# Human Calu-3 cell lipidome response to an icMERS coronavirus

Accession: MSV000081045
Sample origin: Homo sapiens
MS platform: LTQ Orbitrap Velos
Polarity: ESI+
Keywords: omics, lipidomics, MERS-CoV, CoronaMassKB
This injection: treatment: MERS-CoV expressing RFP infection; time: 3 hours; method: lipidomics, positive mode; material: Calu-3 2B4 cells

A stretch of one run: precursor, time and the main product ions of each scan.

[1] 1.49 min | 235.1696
• 217.126;100
• 208.187;6
• 207.205;26
• 201.135;5
• 199.147;30
• 194.960;11
• 193.035;16
• 190.050;12
• 189.039;12
• 179.093;84
• 175.947;7
• 175.067;30
• 165.033;9
• 147.175;13
• 136.962;11
• 128.990;18
• 123.097;13
• 121.126;18
• 111.986;12
• 97.048;7
• 90.930;6
• 69.004;15

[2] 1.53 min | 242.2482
• 225.187;100
• 224.220;53
• 214.092;9
• 206.788;7
• 200.989;18
• 200.020;37
• 199.000;10
• 197.922;12
• 197.078;10
• 186.970;10
• 183.071;10
• 182.048;7
• 179.169;7
• 165.211;9
• 162.956;5
• 155.078;9
• 154.112;6
• 153.090;12
• 147.111;12
• 144.952;13
• 142.084;14
• 83.088;8

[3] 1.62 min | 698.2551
• 664.863;6
• 657.069;5
• 526.543;6
• 420.244;6
• 369.120;13
• 349.974;5
• 349.725;5
• 314.740;4
• 299.062;25
• 295.103;27
• 281.051;34
• 245.962;6
• 239.095;29
• 225.043;57
• 221.084;100
• 207.033;19
• 167.055;5
• 152.896;5
• 149.045;37
• 147.067;9
• 98.975;5
• 93.008;5

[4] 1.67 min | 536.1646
• 437.743;4
• 415.036;62
• 359.029;12
• 344.977;11
• 341.016;17
• 326.965;16
• 299.062;66
• 281.051;100
• 223.063;6
• 221.085;15
• 167.056;6
• 151.938;4
• 149.045;49
• 147.065;18
• 108.093;4
• 105.868;4

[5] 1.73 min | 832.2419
• 815.368;7
• 577.092;11
• 503.230;5
• 429.223;15
• 415.185;6
• 355.056;100
• 341.146;5
• 299.015;3
• 281.049;18

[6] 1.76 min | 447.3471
• 432.227;12
• 431.119;100
• 430.064;5
• 428.894;26
• 403.054;5
• 396.892;4
• 387.029;5
• 384.941;7
• 384.183;5
• 378.909;3
• 362.143;4
• 348.851;8
• 348.127;5
• 308.105;4
• 307.122;42
• 289.245;83
• 261.086;5
• 237.081;6
• 184.776;4
• 141.055;58
• 99.126;13
• 85.112;37

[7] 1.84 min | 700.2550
• 683.177;73
• 682.255;14
• 681.374;6
• 680.579;8
• 655.945;14
• 640.135;8
• 615.962;8
• 615.112;6
• 445.326;11
• 444.297;9
• 371.262;100
• 370.221;23
• 369.221;42
• 297.116;25
• 296.174;10
• 295.151;29
• 240.117;10
• 239.293;7
• 223.248;17
• 222.072;13
• 221.085;66
• 208.005;10

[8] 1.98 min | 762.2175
• 745.273;18
• 656.781;12
• 655.035;17
• 625.517;15
• 577.617;70
• 507.151;100
• 506.281;58
• 505.340;33
• 504.176;32
• 503.282;10
• 433.208;32
• 432.155;13
• 431.250;30
• 373.252;18
• 357.080;38
• 355.259;12
• 345.059;13
• 301.170;25
• 285.129;53
• 283.109;84
• 282.117;43
• 281.218;21

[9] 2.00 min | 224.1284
• 212.192;24
• 210.085;45
• 209.168;15
• 208.055;33
• 207.193;100
• 199.009;10
• 183.149;31
• 181.042;15
• 166.021;21
• 165.093;73
• 163.132;34
• 151.009;10
• 150.158;18
• 148.065;13
• 83.036;12

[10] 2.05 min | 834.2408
• 816.291;15
• 789.902;7
• 747.530;100
• 745.585;6
• 736.756;12
• 649.748;12
• 579.272;7
• 505.251;10
• 503.236;6
• 431.316;10
• 429.081;5
• 357.144;42
• 356.102;49
• 355.105;74
• 343.062;8
• 342.165;6
• 339.168;5
• 327.259;5
• 299.004;8
• 281.139;14
• 268.842;11
• 266.947;7

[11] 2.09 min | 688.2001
• 645.775;6
• 644.873;10
• 606.948;4
• 603.946;5
• 493.353;4
• 471.240;4
• 448.267;4
• 433.202;87
• 432.164;95
• 431.103;100
• 430.193;17
• 429.242;14
• 361.245;6
• 359.056;11
• 358.094;26
• 357.099;13
• 343.126;16
• 282.977;7
• 282.294;4
• 281.174;4
• 224.097;4
• 221.060;4

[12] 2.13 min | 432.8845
• 416.345;15
• 415.134;18
• 407.971;3
• 389.850;6
• 389.119;3
• 357.206;3
• 348.892;3
• 345.136;8
• 322.912;56
• 322.092;7
• 320.923;100
• 319.031;17
• 306.369;3
• 275.154;9
• 213.046;3
• 210.956;10
• 209.027;11

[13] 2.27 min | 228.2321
• 211.189;82
• 210.200;100
• 202.877;5
• 200.255;10
• 193.214;74
• 192.244;8
• 186.123;24
• 181.083;14
• 169.160;9
• 164.933;15
• 164.165;6
• 158.059;6
• 154.108;27
• 139.074;8
• 133.170;11
• 130.085;9
• 128.141;13
• 116.093;15
• 102.083;8
• 88.094;34
• 82.093;6
• 58.000;4

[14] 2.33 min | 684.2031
• 489.055;4
• 475.003;7
• 429.089;36
• 419.000;5
• 400.984;16
• 359.028;73
• 355.070;72
• 341.018;100
• 324.984;3
• 299.062;14
• 295.105;4
• 285.010;18
• 281.051;14
• 266.999;8
• 239.095;16
• 225.043;25
• 223.064;7
• 221.084;42
• 207.033;8
• 167.055;5
• 149.045;29
• 147.065;8

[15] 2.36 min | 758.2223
• 503.099;4
• 475.010;7
• 429.091;19
• 415.036;64
• 359.028;53
• 355.070;43
• 344.977;14
• 341.018;72
• 326.966;11
• 299.062;74
• 295.102;4
• 285.010;14
• 281.051;100
• 266.997;6
• 239.096;17
• 225.043;30
• 223.059;4
• 221.084;52
• 207.032;8
• 167.056;5
• 149.045;56
• 147.066;16

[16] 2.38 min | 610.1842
• 489.056;3
• 418.995;5
• 415.036;11
• 400.984;15
• 355.070;100
• 344.976;4
• 299.062;14
• 285.010;22
• 281.051;19
• 266.999;12
• 239.095;11
• 221.084;28
• 149.045;13
• 147.066;4

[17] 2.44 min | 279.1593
• 261.163;28
• 237.053;4
• 218.995;6
• 205.039;100
• 204.109;5
• 166.908;5
• 149.040;31

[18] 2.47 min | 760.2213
• 743.127;14
• 505.752;6
• 505.139;100
• 504.238;28
• 503.223;36
• 431.192;63
• 430.186;24
• 429.119;32
• 417.352;6
• 415.019;8
• 371.206;8
• 357.075;8
• 355.148;13
• 343.008;11
• 342.053;8
• 341.102;9
• 300.111;7
• 299.005;31
• 283.017;57
• 282.065;39
• 281.036;70
• 265.001;8

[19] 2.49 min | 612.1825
• 495.697;4
• 417.031;11
• 402.980;20
• 357.067;100
• 356.071;37
• 355.070;64
• 301.060;9
• 299.063;12
• 287.007;11
• 286.010;8
• 285.010;14
• 283.048;17
• 282.052;6
• 281.051;16
• 268.997;7
• 266.998;9
• 239.095;8
• 223.080;11
• 222.083;7
• 221.084;33
• 149.045;16
• 147.066;8

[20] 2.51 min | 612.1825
• 595.135;7
• 579.203;7
• 373.235;5
• 357.053;100
• 356.075;33
• 355.066;46
• 281.119;3
• 221.059;5

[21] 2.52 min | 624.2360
• 602.181;4
• 393.018;4
• 369.123;9
• 355.070;8
• 342.926;4
• 303.213;4
• 299.061;20
• 295.103;33
• 281.051;23
• 239.095;31
• 225.043;67
• 221.084;100
• 207.033;16
• 167.055;6
• 163.935;3
• 149.045;40
• 147.066;9

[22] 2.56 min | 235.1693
• 218.111;9
• 217.155;100
• 210.960;3
• 207.141;10
• 199.102;7
• 191.080;4
• 180.177;6
• 179.054;54
• 178.128;7
• 175.185;7
• 163.173;4
• 132.993;3
• 123.137;11
• 111.013;4
• 107.089;3

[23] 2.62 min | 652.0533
• 643.697;5
• 638.925;3
• 635.481;14
• 634.510;9
• 616.565;3
• 588.841;5
• 554.377;7
• 512.883;3
• 511.557;4
• 481.516;3
• 467.451;3
• 449.088;100
• 368.994;5
• 359.095;4
• 346.147;4
• 328.099;7

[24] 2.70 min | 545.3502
• 536.860;66
• 536.140;12
• 528.294;31
• 527.387;100
• 523.395;9
• 522.423;5
• 514.348;5
• 510.370;6
• 501.425;6
• 500.241;5
• 499.267;10
• 489.239;7
• 482.565;13
• 469.302;4
• 464.356;9
• 439.309;8
• 411.093;10
• 351.146;6
• 337.177;4
• 297.339;6
• 283.174;5
• 205.108;4

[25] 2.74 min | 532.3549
• 488.294;4
• 487.385;100
• 486.693;11
• 431.303;45

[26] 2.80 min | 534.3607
• 534.363;10
• 489.304;46
• 488.302;4
• 433.241;100
• 432.238;40
• 431.234;5
• 377.178;95
• 376.175;70
• 375.172;16

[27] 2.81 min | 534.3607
• 489.325;100
• 488.407;41
• 487.416;4
• 433.262;18
• 432.268;12

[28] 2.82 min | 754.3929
• 744.660;4
• 737.482;28
• 736.395;12
• 719.460;7
• 709.377;4
• 268.014;100

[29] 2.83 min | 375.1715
• 375.172;22
• 319.109;94
• 263.047;100

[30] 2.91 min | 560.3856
• 552.396;5
• 551.560;17
• 544.050;4
• 543.346;100
• 542.366;33
• 528.490;4
• 525.221;13
• 515.284;54
• 500.354;4
• 497.276;37
• 487.335;12
• 479.362;14
• 470.005;4
• 465.390;4
• 361.348;4

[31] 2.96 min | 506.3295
• 489.303;32
• 433.241;76
• 432.238;28
• 387.172;5
• 377.178;100
• 376.175;60
• 375.172;14
• 320.113;4
• 99.044;3

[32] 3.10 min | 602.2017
• 593.802;21
• 592.885;11
• 591.059;9
• 585.408;100
• 584.668;70
• 570.541;9
• 567.450;52
• 566.444;8
• 557.441;41
• 539.458;28
• 521.434;15
• 488.451;11
• 487.409;18
• 408.397;9
• 407.334;18
• 391.078;10
• 385.223;8
• 363.399;9
• 302.170;9
• 268.136;46
• 215.143;10
• 171.112;9

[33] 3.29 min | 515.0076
• 507.075;32
• 498.070;33
• 497.377;43
• 484.331;25
• 478.820;21
• 476.343;18
• 471.861;20
• 456.812;20
• 455.380;57
• 441.269;100
• 433.131;67
• 408.946;31
• 393.463;20
• 383.241;24
• 371.119;19
• 367.439;45
• 351.161;18
• 327.262;19
• 325.249;47
• 313.293;21
• 311.299;24
• 271.321;20

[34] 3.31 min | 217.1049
• 200.167;17
• 199.147;100
• 189.185;9
• 175.174;17
• 173.155;73
• 172.149;13
• 161.126;10
• 159.004;33
• 157.117;11
• 155.071;53
• 148.930;7
• 145.185;4
• 134.966;4
• 124.978;9
• 114.062;3
• 111.093;10
• 85.054;17

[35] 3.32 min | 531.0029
• 522.385;100
• 517.058;26
• 513.548;99
• 510.009;31
• 504.575;23
• 501.252;24
• 500.252;45
• 487.145;44
• 473.384;25
• 469.343;20
• 448.900;72
• 399.204;29
• 361.274;33
• 359.046;23
• 295.190;22
• 293.150;26
• 288.177;37
• 243.238;36
• 231.265;29
• 227.191;26
• 187.224;21
• 133.114;50

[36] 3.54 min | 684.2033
• 475.006;6
• 429.088;42
• 418.995;6
• 415.040;3
• 400.985;17
• 359.029;82
• 355.070;72
• 341.018;100
• 299.062;12
• 285.010;15
• 281.052;17
• 266.999;8
• 239.095;13
• 225.043;26
• 223.064;5
• 221.084;48
• 207.033;6
• 149.045;31
• 147.066;9

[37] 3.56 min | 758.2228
• 527.634;4
• 475.004;8
• 429.089;23
• 415.036;61
• 400.983;5
• 359.029;50
• 355.070;49
• 344.977;15
• 341.018;74
• 326.965;14
• 299.062;77
• 285.009;14
• 281.051;100
• 266.999;6
• 262.301;4
• 239.096;13
• 225.043;29
• 221.085;49
• 207.033;9
• 167.055;10
• 149.045;60
• 147.065;17

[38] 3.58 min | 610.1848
• 418.994;9
• 415.039;8
• 400.985;35
• 355.070;100
• 344.978;11
• 339.037;4
• 326.965;5
• 299.062;33
• 285.010;80
• 281.052;43
• 266.999;34
• 239.095;23
• 225.043;6
• 221.085;58
• 167.056;5
• 149.045;41
• 147.065;13

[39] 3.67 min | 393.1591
• 384.845;66
• 384.023;100
• 376.324;47
• 375.071;77
• 371.208;22
• 357.201;44
• 335.233;30
• 333.188;21
• 315.115;20
• 313.017;26
• 295.181;29
• 281.209;23
• 280.176;51
• 274.189;20
• 273.179;29
• 244.939;30
• 228.112;59
• 221.275;24
• 200.053;26
• 195.013;22
• 148.940;30
• 114.152;23

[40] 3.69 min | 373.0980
• 357.068;28
• 287.007;33
• 286.012;8
• 285.011;10
• 268.996;15
• 257.950;5
• 241.958;13
• 179.991;4
• 137.065;39
• 136.062;100
• 118.840;5

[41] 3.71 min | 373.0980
• 357.088;100
• 356.411;12
• 355.213;7
• 328.346;20
• 327.311;7
• 292.198;4
• 214.035;8
• 136.014;5

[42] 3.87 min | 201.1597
• 184.075;28
• 183.036;20
• 173.146;14
• 171.096;18
• 168.129;33
• 166.196;3
• 156.987;5
• 156.121;42
• 155.072;4
• 153.020;3
• 145.072;8
• 138.057;68
• 123.094;8
• 114.052;4
• 102.055;10
• 99.985;7
• 74.013;100
• 58.052;8
• 56.073;3

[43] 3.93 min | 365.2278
• 235.209;28
• 235.199;28
• 187.210;31
• 174.149;100
• 109.136;28

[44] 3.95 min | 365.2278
• 348.244;31
• 347.189;100
• 333.703;50
• 332.342;25
• 329.299;37
• 322.164;20
• 319.199;15
• 309.217;24
• 307.284;18
• 306.015;20
• 302.207;14
• 301.159;15
• 287.775;15
• 279.159;15
• 253.200;20
• 251.109;21
• 243.911;17
• 232.997;16
• 218.175;18
• 174.107;43
• 155.059;22
• 152.104;14

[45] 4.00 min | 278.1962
• 261.217;100
• 260.301;15
• 251.120;4
• 250.273;8
• 247.213;5
• 243.278;18
• 237.249;4
• 236.217;5
• 232.258;4
• 219.964;3
• 219.155;8
• 215.199;85
• 209.245;3
• 205.121;5
• 204.074;9
• 192.237;3
• 187.185;8
• 180.993;16
• 165.119;3
• 154.079;4
• 153.095;5
• 149.067;8

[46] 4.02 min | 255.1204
• 238.229;28
• 237.097;76
• 223.100;6
• 220.179;12
• 219.113;10
• 213.035;3
• 209.085;8
• 199.057;24
• 197.107;8
• 195.096;84
• 181.028;100
• 167.041;5
• 159.044;3
• 140.049;8
• 138.964;5
• 138.009;6
• 137.034;30
• 135.060;6
• 122.991;66
• 121.052;5

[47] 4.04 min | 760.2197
• 743.273;11
• 742.285;8
• 521.206;7
• 505.164;100
• 504.114;24
• 503.101;46
• 431.130;32
• 430.208;26
• 429.144;20
• 417.215;6
• 415.143;6
• 357.125;7
• 356.166;7
• 355.192;15
• 341.046;9
• 301.006;12
• 300.069;8
• 299.108;20
• 283.070;39
• 282.137;36
• 281.048;88
• 184.078;13

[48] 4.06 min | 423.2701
• 415.090;50
• 406.176;50
• 405.143;100
• 396.823;21
• 390.318;8
• 388.323;7
• 387.429;17
• 379.289;8
• 369.434;17
• 363.186;11
• 360.221;16
• 347.307;36
• 341.307;8
• 334.372;7
• 324.258;10
• 323.241;8
• 308.744;19
• 303.178;24
• 277.228;15
• 184.096;7
• 174.037;9
• 109.012;8

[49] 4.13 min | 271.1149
• 254.224;13
• 253.139;36
• 239.126;10
• 227.251;12
• 225.199;50
• 211.254;7
• 199.215;6
• 197.775;5
• 197.060;100
• 195.210;6
• 183.113;11
• 181.200;13
• 171.093;12
• 169.952;7
• 156.124;8
• 139.047;33
• 138.049;8
• 137.023;19
• 125.051;7
• 123.046;12
• 113.059;11
• 74.029;6

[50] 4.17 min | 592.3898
• 584.547;6
• 583.691;38
• 575.342;100
• 574.157;14
• 534.059;3
• 530.222;3
• 511.302;5
• 488.128;3
• 463.132;3
• 415.221;3
• 345.020;3

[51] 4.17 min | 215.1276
• 199.826;52
• 155.108;55
• 123.117;100

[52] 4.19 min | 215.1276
• 204.018;7
• 198.079;14
• 197.194;100
• 187.166;53
• 185.145;9
• 179.162;10
• 171.207;13
• 169.080;26
• 166.153;5
• 161.069;13
• 160.086;10
• 158.015;10
• 156.974;11
• 147.095;11
• 143.136;27
• 139.118;11
• 129.023;15
• 127.012;7
• 123.045;38
• 113.020;8
• 111.015;7
• 99.082;8

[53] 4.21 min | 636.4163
• 629.190;3
• 628.187;20
• 619.515;100
• 618.584;30
• 592.995;4
• 537.201;4
• 531.494;3
• 511.427;4
• 388.296;4
• 360.080;3

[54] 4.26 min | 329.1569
• 311.280;6
• 269.247;10
• 255.117;100
• 252.983;18
• 251.084;11
• 239.112;4
• 237.156;4
• 211.166;4
• 197.054;48
• 195.084;22
• 183.106;21
• 181.020;22
• 165.085;5
• 152.159;3
• 139.082;3
• 138.083;4
• 137.001;25
• 122.916;11

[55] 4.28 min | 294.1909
• 278.097;7
• 277.174;100
• 276.207;66
• 259.246;15
• 249.202;8
• 236.236;7
• 233.248;4
• 231.211;5
• 220.199;3
• 210.231;4
• 194.120;3
• 171.046;3
• 170.170;3
• 164.982;3
• 149.122;4
• 131.080;6
• 123.102;9
• 101.095;4

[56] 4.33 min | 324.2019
• 233.023;99
• 170.910;99
• 109.533;100
• 93.554;81
• 91.192;80

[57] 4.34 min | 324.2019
• 307.241;100
• 306.216;97
• 289.056;16
• 279.320;16
• 267.242;20
• 266.207;20
• 265.216;8
• 264.278;7
• 263.265;8
• 252.167;7
• 251.133;19
• 226.060;7
• 224.286;7
• 195.136;8
• 193.155;7
• 177.100;9
• 170.087;6
• 169.130;15
• 164.869;9
• 157.173;6
• 141.150;6
• 123.100;10

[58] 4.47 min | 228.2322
• 211.079;100
• 210.171;64
• 200.175;5
• 194.076;5
• 193.149;14
• 191.011;3
• 187.139;6
• 186.098;6
• 175.108;3
• 169.979;4
• 168.057;4
• 155.070;7
• 154.007;6
• 137.022;5
• 130.023;4
• 125.020;4
• 116.142;9

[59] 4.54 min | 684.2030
• 475.001;8
• 429.088;42
• 418.997;4
• 400.985;13
• 359.028;77
• 355.070;67
• 341.018;100
• 299.061;10
• 285.009;16
• 281.051;19
• 266.999;9
• 239.095;16
• 225.043;29
• 223.063;7
• 221.084;44
• 207.032;8
• 149.045;28
• 147.066;8

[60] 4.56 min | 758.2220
• 503.105;6
• 475.005;6
• 429.089;13
• 415.036;53
• 400.984;5
• 359.028;48
• 355.070;44
• 344.977;13
• 341.018;76
• 326.965;11
• 299.062;69
• 285.011;10
• 281.051;100
• 266.998;8
• 239.096;12
• 225.043;24
• 223.063;4
• 221.084;46
• 207.032;9
• 167.056;7
• 149.045;57
• 147.065;17

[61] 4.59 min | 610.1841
• 418.997;4
• 415.036;11
• 400.984;15
• 355.070;100
• 344.976;3
• 299.062;13
• 285.009;22
• 281.051;20
• 266.999;13
• 239.095;9
• 221.084;30
• 149.045;13
• 147.066;4

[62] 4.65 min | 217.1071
• 200.056;34
• 199.046;97
• 189.100;12
• 175.141;8
• 172.996;100
• 161.156;6
• 157.161;9
• 155.895;8
• 154.994;85
• 154.102;5
• 135.029;3
• 83.093;4

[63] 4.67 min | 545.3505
• 536.635;100
• 528.120;52
• 527.157;69
• 510.312;78
• 509.439;35
• 502.203;37
• 499.935;24
• 498.274;42
• 487.070;50
• 485.540;21
• 477.381;23
• 433.005;29
• 425.237;30
• 414.839;21
• 413.256;20
• 388.048;33
• 373.337;26
• 327.168;23
• 295.115;21
• 231.135;23
• 229.183;21
• 225.055;31
